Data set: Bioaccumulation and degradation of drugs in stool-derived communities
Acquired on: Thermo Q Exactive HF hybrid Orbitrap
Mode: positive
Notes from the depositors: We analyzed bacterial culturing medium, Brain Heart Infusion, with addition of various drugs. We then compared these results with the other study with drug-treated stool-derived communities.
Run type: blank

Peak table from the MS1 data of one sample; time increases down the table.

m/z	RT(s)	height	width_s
138.0663	69	4.9e4	3
306.1548	69	4.9e4	9
233.0786	69	4.8e4	37
322.1497	69	3.9e4	5
139.0503	70	3.2e5	6
466.1759	70	8.6e4	6
183.1572	70	5.2e4	3
113.1076	70	4.6e4	14
241.1799	70	4.5e4	5
344.2282	70	4.5e4	15
116.0820	70	4.5e4	4
346.0319	70	4.4e4	18
177.1273	70	4.0e4	4
275.2581	70	4.0e4	4
133.0860	70	3.7e4	4
119.0857	70	6.6e4	27
185.1175	70	6.1e4	4
539.5418	70	4.7e4	6
130.1228	70	4.5e4	3
231.1592	70	4.4e4	10
266.1600	70	3.8e4	3
304.1756	70	3.4e4	4
202.1076	70	3.9e4	8
163.1712	70	3.5e4	6
214.1157	70	3.0e4	5
758.2213	71	6.2e4	19
137.0710	71	4.5e4	11
221.9939	71	4.1e4	8
111.0205	71	3.6e4	12
214.1056	71	6.2e4	3
262.1288	71	5.1e4	9
163.1244	71	5.1e4	11
133.0795	71	4.8e4	10
252.9974	71	4.4e4	3
244.1545	71	4.4e4	19
131.0704	71	3.7e4	8
163.0966	71	3.6e4	5
208.1329	71	3.2e4	3
170.0965	72	8.6e4	92
216.1595	72	5.9e4	50
190.0975	72	5.9e4	19
153.0772	72	5.0e4	10
232.1545	72	4.0e4	3
684.2030	72	6.4e4	26
213.1598	72	6.3e4	23
269.2112	72	4.7e4	11
193.1587	72	3.1e4	3
125.0831	73	1.4e5	3
73.0653	73	7.1e4	74
145.1224	73	5.1e4	13
157.1417	73	5.0e4	8
239.1642	73	3.8e4	3
225.1849	73	3.5e4	4
77.0394	73	1.0e5	3
682.4868	73	7.0e4	35
196.2193	73	6.3e4	19
205.1435	73	5.7e4	41
266.1963	73	5.1e4	12
187.0966	73	4.8e4	16
75.0558	73	4.7e4	14
137.0250	73	4.2e4	15
237.1485	73	2.8e4	2
118.0614	73	1.2e5	6
214.0740	73	7.1e4	6
237.1849	73	4.9e4	12
433.2418	73	4.8e4	4
324.2382	73	4.7e4	5
93.0703	73	3.5e4	5
88.0220	74	4.5e4	15
213.1849	74	4.4e4	5
111.0443	74	4.2e4	7
126.1279	74	3.9e4	3
332.0057	74	3.8e4	2
292.2847	74	3.7e4	3
125.0599	74	3.5e4	5
139.0502	74	2.4e5	3
140.0430	74	1.3e5	6
315.1497	74	7.5e4	37
567.5733	74	5.7e4	18
122.0602	74	5.6e4	16
159.0304	74	5.1e4	17
332.1492	74	4.5e4	2
201.1124	74	4.2e4	12
173.0809	74	4.2e4	3
295.1904	74	3.6e4	3
238.1802	74	3.1e4	2
137.1074	75	8.0e4	13
124.0923	75	7.0e4	6
196.1554	75	6.0e4	10
156.1020	75	4.8e4	12
594.6015	75	4.4e4	21
164.1431	75	4.2e4	9
196.1798	75	1.0e5	6
127.0503	75	5.5e4	34
174.1125	75	4.8e4	9
144.0656	75	4.4e4	5
157.0861	75	4.2e4	2
218.1540	75	4.4e5	92
146.0813	75	4.5e4	7
127.0867	75	4.1e4	5
